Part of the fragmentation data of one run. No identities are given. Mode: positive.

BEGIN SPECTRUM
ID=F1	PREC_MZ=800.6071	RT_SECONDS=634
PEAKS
(800.607;100)
(798.580;8)
(797.737;1)
(797.577;14)
(796.562;1)
(739.575;1)
(738.571;1)
(333.153;1)
(301.207;1)
(293.155;1)
(178.086;1)
(132.075;8)
(105.081;2)
(104.076;18)
END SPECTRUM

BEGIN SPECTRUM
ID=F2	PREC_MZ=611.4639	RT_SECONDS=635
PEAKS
(611.464;100)
(609.483;33)
(609.336;4)
(608.672;3)
(608.476;3)
(357.232;5)
(356.219;4)
(355.215;21)
(353.200;2)
(325.203;4)
(297.193;4)
(147.092;1)
(84.995;2)
END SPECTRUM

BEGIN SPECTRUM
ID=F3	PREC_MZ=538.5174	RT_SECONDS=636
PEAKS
(282.266;15)
(265.257;21)
(264.254;100)
(252.254;11)
END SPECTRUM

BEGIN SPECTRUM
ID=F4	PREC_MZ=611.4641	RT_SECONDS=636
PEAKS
(611.466;100)
(609.483;80)
(609.337;9)
(608.670;7)
(608.472;11)
(357.229;5)
(356.219;5)
(355.215;17)
(353.198;7)
(341.201;4)
(340.309;5)
(327.211;3)
(326.206;10)
(325.204;49)
(297.194;8)
(267.196;7)
(95.053;3)
(84.995;5)
END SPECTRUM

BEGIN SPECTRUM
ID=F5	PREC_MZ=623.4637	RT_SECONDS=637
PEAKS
(623.465;100)
(621.444;10)
(620.524;8)
(620.479;4)
(565.456;6)
(563.433;3)
(560.497;3)
(558.015;6)
(540.004;20)
(477.983;9)
(475.990;5)
(455.987;3)
(393.965;5)
(369.231;5)
(367.218;7)
(339.179;3)
(309.201;3)
(84.994;9)
END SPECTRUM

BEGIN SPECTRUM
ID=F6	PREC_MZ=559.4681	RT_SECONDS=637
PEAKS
(559.467;100)
(557.452;73)
(556.439;4)
(431.342;4)
(430.336;5)
(267.197;3)
(175.088;4)
END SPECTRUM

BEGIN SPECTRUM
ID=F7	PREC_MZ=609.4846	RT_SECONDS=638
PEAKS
(609.484;71)
(607.471;23)
(353.201;5)
(326.206;24)
(325.202;100)
(285.210;5)
(267.197;8)
(159.092;6)
(133.074;4)
(121.072;4)
(107.055;11)
END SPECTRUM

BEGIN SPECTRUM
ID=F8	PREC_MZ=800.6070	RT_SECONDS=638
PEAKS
(800.607;100)
(798.582;7)
(797.576;17)
(797.386;1)
(796.578;2)
(784.499;1)
(544.354;2)
(490.357;1)
(472.362;1)
(372.175;1)
(355.180;1)
(333.164;1)
(197.057;1)
(184.050;1)
(178.084;3)
(132.075;11)
(104.076;19)
(86.062;1)
END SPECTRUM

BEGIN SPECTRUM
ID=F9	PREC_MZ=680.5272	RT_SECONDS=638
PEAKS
(680.526;100)
(678.546;3)
(677.530;6)
(618.538;3)
(617.531;13)
(616.531;27)
(610.489;4)
(609.486;8)
(426.285;3)
(425.282;9)
(424.279;31)
(400.246;3)
(399.244;18)
(383.248;4)
(361.281;3)
(360.276;11)
(326.207;3)
(325.203;9)
END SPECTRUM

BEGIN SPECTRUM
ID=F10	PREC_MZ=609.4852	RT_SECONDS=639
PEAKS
(609.485;60)
(607.469;9)
(326.207;23)
(325.203;100)
(267.197;5)
(211.130;5)
(159.093;5)
(107.055;14)
END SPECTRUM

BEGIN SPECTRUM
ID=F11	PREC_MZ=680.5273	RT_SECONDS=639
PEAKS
(680.528;100)
(678.534;4)
(677.537;5)
(677.476;3)
(618.534;3)
(617.530;11)
(616.526;29)
(610.486;10)
(609.483;16)
(425.286;6)
(424.280;31)
(399.241;4)
(362.295;4)
(361.279;3)
(360.280;13)
(326.206;4)
(325.204;11)
(107.055;3)
END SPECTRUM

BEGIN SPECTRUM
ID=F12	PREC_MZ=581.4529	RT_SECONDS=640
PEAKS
(581.452;100)
(579.595;5)
(579.439;34)
(579.340;5)
(578.587;6)
(578.426;4)
(515.441;5)
(460.385;4)
(459.375;7)
(351.169;4)
(328.220;18)
(327.220;84)
(326.207;4)
(325.204;20)
(323.188;17)
(235.114;3)
(133.076;4)
(109.070;5)
END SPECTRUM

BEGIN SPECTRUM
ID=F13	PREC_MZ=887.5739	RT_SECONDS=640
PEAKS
(887.573;70)
(885.558;9)
(870.570;6)
(869.563;8)
(611.276;7)
(610.274;40)
(609.270;100)
(608.261;23)
(593.265;8)
(592.263;39)
(591.260;89)
(559.235;8)
(550.253;5)
(549.249;12)
(548.240;6)
(531.238;10)
END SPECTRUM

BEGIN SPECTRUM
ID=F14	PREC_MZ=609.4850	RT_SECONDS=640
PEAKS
(609.483;60)
(607.470;11)
(326.206;22)
(325.203;100)
(267.196;5)
(159.093;7)
(107.055;17)
END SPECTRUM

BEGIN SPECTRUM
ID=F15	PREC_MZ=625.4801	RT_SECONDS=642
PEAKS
(625.480;100)
(623.520;6)
(623.467;11)
(623.031;11)
(622.494;3)
(622.028;41)
(569.416;3)
(566.464;4)
(565.455;9)
(559.465;3)
(540.002;4)
(527.405;10)
(477.986;3)
(371.243;3)
(370.235;7)
(369.233;26)
(309.206;3)
(84.995;5)
END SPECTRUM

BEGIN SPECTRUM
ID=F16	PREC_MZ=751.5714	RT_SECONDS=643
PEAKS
(751.571;100)
(749.568;5)
(748.570;5)
(694.545;2)
(686.561;1)
(495.343;1)
(469.309;1)
(449.327;2)
(447.327;1)
(435.340;1)
(361.261;1)
(339.180;1)
(279.146;1)
(243.120;1)
(210.166;1)
(191.079;1)
(183.041;1)
(165.064;1)
END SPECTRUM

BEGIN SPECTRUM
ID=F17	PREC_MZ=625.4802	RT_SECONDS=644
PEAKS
(625.480;100)
(623.514;6)
(623.464;18)
(623.030;14)
(622.500;3)
(622.029;42)
(566.459;4)
(565.458;15)
(559.468;6)
(558.018;3)
(540.003;6)
(528.402;2)
(527.404;6)
(477.984;2)
(369.232;5)
(189.145;3)
(144.076;3)
(84.995;4)
END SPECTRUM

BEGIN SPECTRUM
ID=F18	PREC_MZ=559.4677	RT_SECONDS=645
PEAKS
(559.466;100)
(557.454;97)
END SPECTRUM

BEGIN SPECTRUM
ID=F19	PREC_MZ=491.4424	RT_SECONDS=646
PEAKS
(254.203;18)
(253.201;100)
(236.190;10)
(235.190;37)
(217.179;20)
(179.122;8)
(167.120;9)
(165.104;46)
(147.093;6)
(141.103;12)
(133.076;6)
(121.073;6)
(113.066;66)
(109.072;8)
(107.055;16)
(95.053;20)
(85.067;21)
(81.036;10)
END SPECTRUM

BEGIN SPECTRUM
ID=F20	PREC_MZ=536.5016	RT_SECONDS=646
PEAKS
(534.458;18)
(533.448;23)
(491.441;11)
(283.269;10)
(283.192;9)
(282.263;16)
(254.205;14)
(253.201;100)
(251.111;11)
(235.188;21)
(217.175;11)
(177.108;10)
(165.104;16)
(153.102;8)
(123.053;8)
(123.014;14)
(113.066;36)
(95.053;11)
END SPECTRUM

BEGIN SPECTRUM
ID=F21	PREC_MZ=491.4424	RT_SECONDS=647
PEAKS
(254.204;17)
(253.202;100)
(236.194;9)
(235.189;47)
(217.176;22)
(179.122;10)
(165.104;42)
(153.102;7)
(141.101;14)
(133.074;10)
(123.089;11)
(121.072;8)
(113.067;64)
(109.071;7)
(107.055;10)
(95.053;16)
(85.067;22)
(81.035;12)
END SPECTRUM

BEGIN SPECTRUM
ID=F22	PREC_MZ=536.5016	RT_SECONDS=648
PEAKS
(534.456;63)
(534.333;25)
(533.522;21)
(533.455;100)
(363.164;25)
(283.184;20)
(282.270;47)
(264.253;19)
(253.198;73)
(235.191;33)
(235.110;20)
(175.091;25)
(136.060;18)
(121.073;18)
(119.057;23)
(113.065;26)
(107.054;36)
(93.036;21)
END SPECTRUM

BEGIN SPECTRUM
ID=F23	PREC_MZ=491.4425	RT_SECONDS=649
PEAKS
(254.207;5)
(253.202;23)
(249.170;11)
(236.192;22)
(235.189;100)
(217.176;5)
(193.142;5)
(179.122;6)
(166.109;5)
(165.105;39)
(151.088;14)
(147.091;9)
(133.073;6)
(113.067;16)
(107.056;6)
(95.053;9)
(95.017;6)
END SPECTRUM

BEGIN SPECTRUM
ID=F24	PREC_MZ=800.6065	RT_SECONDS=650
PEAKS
(800.607;100)
(798.585;13)
(797.581;18)
(796.569;4)
(780.637;5)
(619.586;4)
(618.580;10)
(601.571;6)
(600.571;17)
(438.388;6)
(342.327;10)
(294.266;7)
(277.258;10)
(276.255;46)
(259.227;6)
(178.085;4)
(132.075;7)
(104.076;16)
END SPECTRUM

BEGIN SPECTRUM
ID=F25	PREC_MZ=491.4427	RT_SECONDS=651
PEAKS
(253.201;24)
(249.170;8)
(236.193;20)
(235.189;100)
(179.121;8)
(165.105;33)
(151.088;15)
(147.092;4)
(113.066;6)
(107.055;5)
(95.053;6)
(81.034;5)
(80.999;6)
END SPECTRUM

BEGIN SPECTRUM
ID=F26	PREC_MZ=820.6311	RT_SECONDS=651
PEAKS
(820.632;100)
(818.608;2)
(817.614;3)
(816.601;1)
(799.596;1)
(764.515;1)
(763.514;1)
(759.487;1)
(496.320;1)
(355.175;1)
(349.157;2)
(348.133;1)
(347.140;1)
(333.155;1)
(329.151;1)
(184.050;1)
(178.088;1)
(166.072;1)
END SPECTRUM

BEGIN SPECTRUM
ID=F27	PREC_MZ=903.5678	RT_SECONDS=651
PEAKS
(903.569;100)
(886.559;21)
(885.557;25)
(631.253;9)
(627.270;10)
(626.268;51)
(625.266;100)
(624.264;9)
(609.253;11)
(608.258;10)
(607.258;25)
(591.257;11)
(581.274;13)
(565.244;36)
(539.258;14)
(538.255;31)
(537.244;23)
(503.243;12)
END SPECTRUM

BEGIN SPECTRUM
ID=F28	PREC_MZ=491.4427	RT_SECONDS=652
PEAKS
(489.423;4)
(489.299;5)
(253.200;17)
(236.191;22)
(235.189;100)
(179.122;10)
(165.104;19)
(161.107;4)
(151.088;17)
(147.094;4)
(133.075;5)
(113.067;6)
(107.055;6)
(95.053;4)
(95.016;4)
(83.052;5)
(81.035;7)
(80.998;5)
END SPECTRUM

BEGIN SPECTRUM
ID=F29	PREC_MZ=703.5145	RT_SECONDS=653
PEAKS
(703.513;100)
(701.555;5)
(701.469;1)
(700.560;3)
(593.394;1)
(592.393;6)
(591.387;17)
(566.463;1)
(565.458;1)
(480.270;1)
(479.258;4)
(462.261;1)
(434.281;1)
(350.150;1)
(299.224;1)
(295.146;1)
(286.137;1)
(121.072;1)
END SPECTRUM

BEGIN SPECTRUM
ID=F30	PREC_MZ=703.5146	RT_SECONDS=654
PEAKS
(703.514;100)
(701.632;1)
(701.532;5)
(701.414;2)
(700.554;4)
(607.401;1)
(592.390;6)
(591.383;15)
(480.267;1)
(479.259;3)
(444.303;2)
(400.334;1)
(367.125;1)
(311.263;1)
(295.103;1)
(217.103;1)
(203.160;1)
(135.089;1)
END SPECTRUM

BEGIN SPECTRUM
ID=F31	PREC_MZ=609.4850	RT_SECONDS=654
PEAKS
(609.485;100)
(607.470;9)
(607.396;1)
(607.323;1)
(606.535;1)
(606.454;1)
(606.381;1)
(497.428;1)
(354.262;1)
(352.253;1)
(351.219;1)
(326.205;1)
(325.204;2)
(323.189;1)
(297.199;1)
(209.064;1)
(139.009;2)
(135.088;1)
END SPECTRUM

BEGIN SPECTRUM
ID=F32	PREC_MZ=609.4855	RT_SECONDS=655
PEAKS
(609.485;100)
(607.473;4)
(607.363;1)
(606.613;1)
(606.505;1)
(357.222;1)
(355.221;1)
(353.255;1)
(352.255;1)
(326.210;1)
(325.206;2)
(323.188;1)
(297.193;1)
(295.139;1)
(223.074;1)
(139.009;1)
(123.015;1)
(84.995;1)
END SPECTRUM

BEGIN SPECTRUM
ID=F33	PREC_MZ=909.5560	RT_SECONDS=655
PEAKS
(909.555;81)
(633.261;9)
(632.257;46)
(631.254;100)
(614.246;7)
(613.245;18)
(588.266;6)
(587.262;15)
(582.218;6)
(581.217;14)
(556.241;7)
(555.234;21)
(538.227;9)
(537.224;26)
END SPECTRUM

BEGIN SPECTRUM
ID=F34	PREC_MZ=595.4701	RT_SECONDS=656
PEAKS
(595.470;100)
(593.682;10)
(593.504;10)
(593.446;10)
(593.295;11)
(592.672;20)
(592.487;16)
(340.225;8)
(339.220;62)
(311.281;8)
(279.216;9)
(237.095;11)
(203.163;6)
(159.092;10)
(151.089;12)
(133.075;11)
(107.056;7)
(93.037;7)
END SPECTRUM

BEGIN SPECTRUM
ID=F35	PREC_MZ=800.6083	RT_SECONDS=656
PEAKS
(800.608;100)
(798.589;12)
(797.585;24)
(796.582;3)
(781.641;2)
(618.582;2)
(600.571;3)
(486.402;2)
(472.365;2)
(321.113;1)
(311.136;2)
(280.249;2)
(277.262;2)
(262.238;5)
(250.237;2)
(178.087;2)
(132.075;9)
(104.076;25)
END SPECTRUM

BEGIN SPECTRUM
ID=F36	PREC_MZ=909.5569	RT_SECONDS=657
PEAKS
(909.557;75)
(633.258;8)
(632.256;40)
(631.253;100)
(614.248;7)
(613.243;20)
(588.267;7)
(587.264;14)
(582.221;8)
(581.218;14)
(556.239;9)
(555.234;22)
(538.229;11)
(537.225;30)
(338.176;5)
END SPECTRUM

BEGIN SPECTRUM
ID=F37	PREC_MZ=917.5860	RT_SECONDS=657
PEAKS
(917.584;100)
(915.677;6)
(887.566;10)
(886.563;27)
(885.559;42)
(799.556;8)
(641.282;6)
(640.288;29)
(639.283;70)
(608.257;9)
(607.254;25)
(606.249;9)
(580.266;16)
(579.260;33)
(565.244;9)
(552.274;12)
(521.252;7)
(503.244;8)
END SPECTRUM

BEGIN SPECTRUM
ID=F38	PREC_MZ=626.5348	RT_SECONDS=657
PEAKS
(626.537;100)
(624.522;44)
(624.032;3)
(623.483;6)
(623.034;4)
(563.444;4)
(343.216;3)
(339.187;3)
(311.210;9)
(297.192;7)
(295.177;3)
(144.077;5)
(109.071;3)
(107.055;3)
(99.015;3)
(97.069;3)
(95.053;3)
(84.994;14)
END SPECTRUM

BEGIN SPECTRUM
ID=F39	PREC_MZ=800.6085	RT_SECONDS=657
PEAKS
(800.608;100)
(798.592;12)
(797.577;17)
(796.585;2)
(781.590;1)
(618.589;1)
(601.579;2)
(600.565;3)
(472.359;2)
(410.927;2)
(263.242;2)
(262.238;8)
(250.242;1)
(237.098;2)
(181.061;2)
(178.087;3)
(132.074;9)
(104.076;15)
END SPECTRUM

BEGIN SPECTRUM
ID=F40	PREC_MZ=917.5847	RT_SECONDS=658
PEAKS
(917.584;100)
(887.565;9)
(886.560;28)
(885.558;46)
(799.556;8)
(641.289;7)
(640.286;32)
(639.282;69)
(608.258;11)
(607.255;28)
(606.249;7)
(580.265;20)
(579.260;37)
(566.249;6)
(565.245;13)
(552.271;14)
(521.253;6)
(503.240;11)
END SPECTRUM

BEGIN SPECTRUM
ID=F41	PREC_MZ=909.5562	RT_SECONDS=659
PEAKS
(909.555;83)
(633.256;9)
(632.258;38)
(631.254;100)
(614.243;6)
(613.243;14)
(588.267;6)
(587.260;12)
(582.216;5)
(581.217;17)
(556.235;9)
(555.235;22)
(538.228;8)
(537.225;25)
END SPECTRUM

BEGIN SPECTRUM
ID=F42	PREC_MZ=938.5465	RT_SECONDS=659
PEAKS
(938.545;8)
(880.536;8)
(879.533;13)
(662.246;6)
(661.247;10)
(660.242;17)
(630.227;9)
(629.225;17)
(628.218;9)
(604.228;6)
(603.231;24)
(602.232;48)
(601.229;100)
(556.190;7)
(555.187;14)
(525.212;5)
END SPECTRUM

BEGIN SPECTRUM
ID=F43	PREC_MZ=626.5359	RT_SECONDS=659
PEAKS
(626.535;100)
(624.520;45)
(624.037;3)
(623.491;4)
(623.030;13)
(559.471;3)
(370.285;4)
(311.210;9)
(297.196;3)
(257.232;3)
(239.222;3)
(223.076;2)
(209.171;4)
(177.138;3)
(157.026;2)
(144.076;5)
(99.014;7)
(84.994;15)
END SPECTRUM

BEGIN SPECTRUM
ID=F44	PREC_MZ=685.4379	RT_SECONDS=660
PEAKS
(685.438;100)
END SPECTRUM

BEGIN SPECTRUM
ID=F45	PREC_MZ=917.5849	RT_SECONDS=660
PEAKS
(917.583;100)
(887.565;7)
(886.561;26)
(885.558;35)
(799.559;10)
(641.287;8)
(640.286;37)
(639.283;85)
(608.259;9)
(607.257;29)
(606.249;8)
(581.269;5)
(580.265;25)
(579.260;48)
(565.244;17)
(552.274;11)
(521.253;7)
(503.242;9)
END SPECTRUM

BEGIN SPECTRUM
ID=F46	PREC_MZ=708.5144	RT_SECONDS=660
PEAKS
(665.463;8)
(664.458;41)
(663.454;76)
(609.399;8)
(608.394;44)
(607.391;96)
(553.335;7)
(552.330;37)
(551.327;100)
(497.270;4)
(496.268;27)
(495.263;85)
(440.200;5)
(439.197;15)
END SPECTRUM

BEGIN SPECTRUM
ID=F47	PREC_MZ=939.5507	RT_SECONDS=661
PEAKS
(939.562;13)
(881.541;5)
(880.533;5)
(879.530;9)
(662.245;8)
(661.248;15)
(660.248;18)
(631.220;6)
(630.232;15)
(629.224;32)
(628.215;10)
(604.233;9)
(603.230;31)
(602.235;51)
(601.228;100)
(574.249;5)
(556.194;9)
(555.185;12)
END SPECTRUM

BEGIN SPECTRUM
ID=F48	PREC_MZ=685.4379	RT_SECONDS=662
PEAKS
(685.437;100)
END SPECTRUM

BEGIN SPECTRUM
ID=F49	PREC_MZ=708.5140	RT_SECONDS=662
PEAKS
(665.462;9)
(664.459;39)
(663.456;79)
(609.397;8)
(608.395;42)
(607.391;100)
(553.334;7)
(552.331;40)
(551.327;100)
(497.271;5)
(496.267;27)
(495.263;88)
(440.203;4)
(439.198;15)
END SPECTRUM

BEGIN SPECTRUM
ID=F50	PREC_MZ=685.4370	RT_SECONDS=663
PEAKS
(685.437;100)
END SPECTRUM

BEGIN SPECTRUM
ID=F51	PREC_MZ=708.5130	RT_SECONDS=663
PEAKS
(665.461;9)
(664.458;38)
(663.454;76)
(609.398;10)
(608.394;43)
(607.390;100)
(553.332;6)
(552.328;41)
(551.327;98)
(497.268;5)
(496.266;29)
(495.262;83)
(440.202;4)
(439.198;17)
END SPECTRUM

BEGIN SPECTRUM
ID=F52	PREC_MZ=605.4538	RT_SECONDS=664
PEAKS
(605.453;100)
(603.494;2)
(603.401;2)
(602.497;1)
(545.489;1)
(352.250;1)
(349.148;1)
(348.274;1)
(325.206;1)
(323.187;1)
(321.174;1)
(163.050;1)
(135.089;1)
END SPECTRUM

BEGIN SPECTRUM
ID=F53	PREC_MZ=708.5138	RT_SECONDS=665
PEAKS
(708.515;4)
(705.523;5)
(665.459;6)
(664.458;28)
(663.453;69)
(640.496;5)
(639.494;14)
(609.400;9)
(608.393;45)
(607.391;86)
(553.336;4)
(552.331;29)
(551.326;100)
(497.266;6)
(496.267;27)
(495.263;81)
(440.200;5)
(439.199;16)
END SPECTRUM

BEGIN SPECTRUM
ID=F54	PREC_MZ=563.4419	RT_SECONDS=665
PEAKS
(563.441;100)
(561.520;11)
(561.473;3)
(561.435;3)
(560.518;31)
(309.204;3)
(308.196;8)
(307.192;27)
(285.211;2)
(161.076;2)
(159.094;2)
(149.071;3)
(147.092;3)
(133.074;2)
(121.072;3)
(119.056;2)
(107.055;2)
(95.017;4)
END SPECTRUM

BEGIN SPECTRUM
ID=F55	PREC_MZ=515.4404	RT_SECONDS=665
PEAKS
(515.439;100)
(513.484;4)
(513.425;12)
(513.280;3)
(512.504;2)
(473.283;2)
(453.387;1)
(321.151;1)
(319.177;1)
(309.154;2)
(284.253;3)
(283.250;5)
(274.266;1)
(256.250;6)
(211.077;2)
(209.057;2)
(181.062;1)
(123.011;4)
END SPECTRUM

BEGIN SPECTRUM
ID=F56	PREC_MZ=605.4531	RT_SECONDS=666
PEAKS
(605.452;100)
(603.495;31)
(603.397;13)
(603.352;5)
(603.271;5)
(602.546;20)
(602.492;23)
(545.468;5)
(515.443;6)
(417.204;5)
(351.218;5)
(325.203;9)
(323.191;13)
(267.110;5)
(213.146;7)
(197.055;5)
(161.111;5)
(159.093;5)
END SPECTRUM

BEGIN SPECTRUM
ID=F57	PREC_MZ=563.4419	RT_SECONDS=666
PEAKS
(563.442;100)
(561.523;15)
(560.519;55)
(309.203;2)
(308.196;5)
(307.192;27)
(161.072;3)
(149.071;4)
(107.055;2)
(95.017;7)
END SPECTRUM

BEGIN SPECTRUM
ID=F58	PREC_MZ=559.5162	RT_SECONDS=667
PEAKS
(559.516;100)
(557.450;2)
(540.446;1)
(539.440;1)
(457.356;1)
(307.191;5)
(302.274;1)
(302.233;1)
(149.071;1)
(95.018;1)
END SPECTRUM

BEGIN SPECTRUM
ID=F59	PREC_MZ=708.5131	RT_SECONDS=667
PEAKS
(708.520;7)
(706.540;12)
(705.580;8)
(705.537;10)
(665.463;9)
(664.461;40)
(663.452;66)
(640.494;8)
(639.497;10)
(609.400;8)
(608.394;35)
(607.388;100)
(553.343;7)
(552.329;34)
(551.326;83)
(496.266;30)
(495.262;74)
(439.196;14)
END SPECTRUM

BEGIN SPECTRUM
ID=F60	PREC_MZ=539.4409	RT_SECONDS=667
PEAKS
(539.440;14)
(299.293;20)
(283.268;19)
(282.267;100)
(281.282;16)
END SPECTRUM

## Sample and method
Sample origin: Sarcophyton glaucum
Instrument: maXis
Preparation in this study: Dried coral extracted with dichloromethane-methanol (1:1); internal standard added; reverse-phase C18 LC, ESI positive, maXis QTOF.
This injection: material: soft coral tissue, dried; latitude and longitude as deposited: 7.27 N, 134.53 E; genotype: clade D; method: C18 reverse phase, ESI positive, maXis; extract: dichloromethane-methanol (1:1)
Title: Sarcophyton coral samples from Palau
